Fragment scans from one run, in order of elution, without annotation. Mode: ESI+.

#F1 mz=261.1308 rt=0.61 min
#1 95.060;7
#2 97.029;7
#3 127.111;9
#4 128.069;9
#5 130.065;7
#6 140.038;8
#7 165.064;9
#8 176.017;11
#9 177.946;8
#10 195.053;8
#11 199.003;8
#12 202.047;8
#13 207.141;8
#14 227.092;7
#15 232.035;9
#16 235.027;9
#17 240.109;8
#18 242.107;8
#19 243.129;13
#20 244.143;8
#21 245.102;7
#22 261.132;100

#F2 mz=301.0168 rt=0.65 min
#1 123.043;9
#2 140.115;5
#3 168.055;4
#4 185.080;4
#5 186.090;22
#6 204.033;4
#7 219.045;5
#8 221.059;100
#9 222.064;9
#10 223.057;17
#11 301.014;9

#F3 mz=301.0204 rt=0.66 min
#1 102.100;8
#2 109.065;6
#3 124.044;12
#4 141.052;5
#5 144.097;8
#6 149.054;6
#7 161.075;7
#8 169.058;6
#9 181.070;5
#10 185.058;5
#11 185.082;32
#12 186.088;56
#13 204.034;18
#14 205.097;5
#15 221.059;100
#16 222.061;20
#17 223.052;20
#18 237.038;6
#19 281.130;9
#20 299.124;13
#21 299.172;6
#22 301.016;13

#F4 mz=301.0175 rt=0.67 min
#1 119.051;4
#2 151.004;4
#3 151.037;4
#4 167.060;6
#5 185.083;23
#6 186.089;33
#7 204.045;7
#8 219.040;4
#9 221.059;100
#10 222.060;18
#11 222.093;5
#12 223.054;13
#13 231.128;5
#14 233.061;4
#15 239.251;7
#16 244.976;5
#17 246.099;5
#18 299.157;6

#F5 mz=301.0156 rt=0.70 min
#1 123.043;7
#2 136.064;6
#3 151.041;10
#4 160.073;5
#5 168.028;4
#6 185.079;20
#7 186.089;42
#8 187.069;6
#9 188.098;5
#10 204.024;6
#11 205.032;5
#12 213.042;4
#13 219.043;5
#14 221.058;100
#15 222.062;8
#16 223.056;27
#17 252.898;8
#18 273.066;4
#19 299.118;5
#20 301.018;19

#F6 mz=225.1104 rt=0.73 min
#1 85.064;10
#2 100.077;6
#3 101.058;6
#4 109.103;5
#5 116.033;9
#6 119.034;7
#7 124.046;6
#8 137.024;6
#9 138.052;7
#10 149.091;16
#11 150.100;6
#12 153.053;5
#13 155.074;8
#14 183.959;6
#15 202.025;6
#16 203.059;10
#17 205.062;9
#18 206.074;12
#19 207.012;6
#20 207.103;9
#21 207.138;7
#22 225.109;100

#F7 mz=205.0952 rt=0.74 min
#1 79.055;17
#2 99.082;7
#3 118.060;8
#4 118.072;9
#5 121.038;6
#6 128.041;11
#7 133.010;9
#8 133.065;8
#9 142.046;6
#10 142.066;15
#11 142.090;8
#12 145.088;9
#13 145.104;10
#14 146.059;37
#15 149.093;8
#16 151.073;9
#17 169.085;9
#18 170.060;9
#19 174.046;6
#20 179.050;6
#21 187.097;18
#22 188.071;100

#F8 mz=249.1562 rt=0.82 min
#1 84.960;5
#2 88.113;8
#3 146.074;6
#4 163.981;8
#5 188.070;9
#6 201.041;6
#7 201.998;6
#8 204.124;6
#9 218.087;11
#10 218.123;7
#11 232.106;6
#12 249.154;100

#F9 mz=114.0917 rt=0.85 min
#1 113.058;11
#2 113.965;10
#3 114.091;100

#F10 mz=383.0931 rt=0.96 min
#1 97.030;7
#2 141.012;6
#3 157.086;6
#4 183.097;16
#5 185.032;6
#6 185.060;7
#7 203.032;7
#8 205.100;9
#9 211.093;7
#10 223.086;12
#11 225.116;25
#12 227.178;11
#13 231.032;8
#14 255.013;7
#15 261.064;6
#16 261.134;6
#17 340.065;6
#18 359.154;10
#19 366.130;10
#20 367.121;6
#21 381.164;9
#22 383.092;100

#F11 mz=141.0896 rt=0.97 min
#1 94.064;7
#2 95.054;6
#3 97.064;100
#4 99.078;14
#5 100.034;8
#6 109.040;9
#7 117.040;9
#8 118.048;8
#9 123.046;5
#10 123.081;7
#11 132.944;7
#12 141.088;57

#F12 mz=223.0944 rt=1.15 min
#1 104.042;4
#2 111.046;4
#3 111.970;3
#4 134.075;3
#5 139.077;3
#6 141.092;3
#7 143.109;2
#8 148.083;4
#9 150.054;5
#10 151.904;3
#11 162.062;3
#12 164.034;4
#13 178.050;4
#14 187.064;3
#15 207.098;3
#16 207.875;2
#17 216.080;6
#18 223.095;100

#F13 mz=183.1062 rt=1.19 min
#1 85.068;10
#2 93.067;13
#3 95.087;6
#4 97.062;4
#5 99.043;12
#6 109.064;5
#7 113.961;7
#8 123.078;40
#9 125.059;29
#10 126.014;7
#11 127.089;7
#12 133.029;33
#13 137.077;14
#14 137.094;28
#15 141.087;15
#16 141.957;41
#17 147.080;6
#18 155.107;23
#19 159.964;14
#20 165.091;100
#21 166.096;6
#22 168.033;9

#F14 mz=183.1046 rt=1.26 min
#1 81.033;32
#2 95.084;31
#3 97.063;58
#4 99.045;81
#5 109.102;30
#6 110.034;42
#7 114.959;26
#8 123.046;21
#9 123.078;100
#10 124.091;36
#11 125.053;62
#12 126.044;23
#13 126.062;26
#14 127.072;20
#15 133.026;68
#16 137.094;34
#17 141.089;20
#18 142.950;21
#19 155.100;28
#20 165.061;40
#21 165.090;98
#22 180.055;22

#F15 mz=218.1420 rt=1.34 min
#1 99.050;9
#2 99.971;4
#3 125.062;8
#4 131.084;5
#5 136.932;5
#6 137.096;7
#7 141.088;5
#8 144.083;15
#9 155.108;15
#10 175.080;6
#11 179.064;5
#12 183.103;100
#13 184.107;15
#14 201.115;4

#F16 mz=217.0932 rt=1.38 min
#1 99.046;6
#2 102.962;9
#3 123.097;7
#4 131.001;7
#5 138.064;10
#6 144.082;28
#7 145.032;5
#8 146.998;6
#9 155.108;6
#10 165.004;8
#11 165.091;5
#12 166.063;10
#13 169.058;10
#14 172.029;7
#15 181.093;5
#16 183.102;100
#17 199.063;5
#18 199.096;6
#19 199.132;6
#20 200.919;5
#21 201.109;15
#22 202.119;10

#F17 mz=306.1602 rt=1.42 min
#1 139.040;41
#2 153.084;33
#3 163.105;25
#4 168.006;26
#5 172.070;22
#6 184.045;37
#7 194.083;47
#8 195.046;33
#9 208.077;53
#10 224.976;41
#11 225.001;26
#12 229.093;32
#13 253.115;25
#14 258.066;23
#15 261.039;31
#16 263.168;27
#17 268.952;25
#18 269.183;51
#19 289.076;35
#20 289.142;30
#21 290.057;37
#22 306.160;100

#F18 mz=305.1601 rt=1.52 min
#1 122.036;5
#2 126.094;4
#3 135.006;5
#4 137.061;65
#5 138.061;10
#6 139.037;4
#7 141.059;5
#8 143.071;4
#9 167.072;9
#10 169.058;3
#11 185.132;5
#12 195.040;3
#13 204.069;6
#14 205.101;7
#15 213.954;7
#16 219.017;6
#17 230.081;5
#18 241.089;4
#19 253.101;4
#20 284.061;4
#21 305.157;100

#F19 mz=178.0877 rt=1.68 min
#1 84.967;8
#2 95.084;9
#3 117.064;9
#4 118.918;9
#5 135.080;12
#6 143.958;7
#7 146.050;10
#8 160.077;19
#9 166.058;9
#10 178.087;100

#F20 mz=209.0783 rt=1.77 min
#1 107.088;8
#2 127.079;9
#3 132.058;6
#4 149.061;9
#5 151.112;16
#6 164.040;7
#7 165.086;11
#8 171.090;4
#9 177.051;8
#10 181.039;11
#11 184.969;5
#12 191.144;7
#13 193.088;5
#14 209.076;100

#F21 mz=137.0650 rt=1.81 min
#1 78.029;100
#2 95.046;49
#3 109.090;29
#4 134.065;58

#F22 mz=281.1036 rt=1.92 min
#1 86.034;11
#2 110.976;11
#3 125.058;11
#4 143.004;13
#5 153.054;14
#6 159.002;10
#7 160.040;11
#8 182.995;12
#9 184.072;12
#10 185.079;63
#11 192.078;11
#12 196.053;11
#13 204.037;12
#14 227.095;12
#15 232.059;12
#16 241.021;11
#17 257.031;13
#18 259.060;27
#19 260.069;11
#20 263.100;11
#21 268.070;100
#22 277.073;15

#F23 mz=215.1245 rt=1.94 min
#1 102.052;5
#2 125.033;6
#3 129.053;4
#4 134.105;4
#5 136.074;7
#6 138.046;5
#7 139.075;8
#8 144.044;6
#9 158.063;6
#10 167.069;9
#11 169.024;5
#12 171.121;6
#13 179.110;6
#14 180.045;5
#15 181.046;5
#16 181.086;5
#17 193.052;6
#18 195.027;4
#19 195.095;8
#20 199.174;6
#21 200.119;5
#22 215.126;100

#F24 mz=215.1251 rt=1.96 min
#1 81.070;6
#2 97.061;4
#3 139.075;5
#4 152.119;8
#5 153.091;6
#6 160.112;4
#7 167.061;4
#8 168.074;12
#9 172.167;4
#10 174.988;8
#11 175.037;4
#12 179.073;4
#13 181.086;5
#14 196.108;4
#15 197.078;6
#16 197.109;5
#17 198.149;5
#18 201.077;5
#19 205.080;8
#20 207.040;4
#21 215.125;100

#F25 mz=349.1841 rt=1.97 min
#1 125.058;2
#2 153.054;10
#3 154.062;4
#4 185.081;46
#5 186.085;4
#6 211.096;2
#7 349.184;100

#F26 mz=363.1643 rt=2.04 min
#1 109.064;6
#2 123.048;6
#3 130.052;6
#4 137.042;6
#5 167.065;15
#6 181.077;6
#7 191.069;6
#8 221.023;6
#9 228.102;7
#10 232.095;8
#11 248.025;6
#12 257.111;6
#13 261.063;6
#14 266.075;6
#15 291.040;7
#16 298.033;7
#17 305.162;12
#18 313.112;6
#19 335.157;8
#20 341.104;7
#21 347.177;9
#22 363.163;100

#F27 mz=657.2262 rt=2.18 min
#1 156.012;40
#2 271.031;100
#3 272.035;20
#4 273.028;13
#5 386.117;4

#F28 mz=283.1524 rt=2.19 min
#1 103.072;5
#2 130.121;4
#3 131.002;5
#4 147.122;5
#5 149.081;7
#6 152.064;6
#7 169.048;4
#8 169.105;4
#9 177.136;12
#10 179.062;5
#11 189.130;5
#12 192.076;5
#13 209.145;8
#14 222.083;5
#15 226.065;6
#16 237.091;5
#17 259.110;5
#18 265.143;24
#19 267.174;6
#20 274.052;5
#21 281.134;21
#22 283.152;100

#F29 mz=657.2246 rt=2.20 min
#1 156.011;29
#2 157.012;4
#3 207.137;4
#4 254.019;4
#5 271.031;100
#6 272.034;12
#7 273.031;8
#8 383.206;4
#9 411.193;5
#10 555.995;4
#11 648.915;4

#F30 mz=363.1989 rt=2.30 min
#1 86.097;7
#2 131.052;12
#3 133.007;8
#4 137.059;6
#5 149.069;7
#6 151.101;9
#7 155.030;7
#8 169.053;11
#9 181.047;9
#10 194.085;6
#11 207.075;8
#12 247.116;8
#13 251.100;10
#14 261.085;10
#15 270.013;7
#16 272.109;11
#17 289.139;8
#18 329.101;7
#19 346.151;7
#20 347.114;8
#21 355.141;8
#22 363.200;100
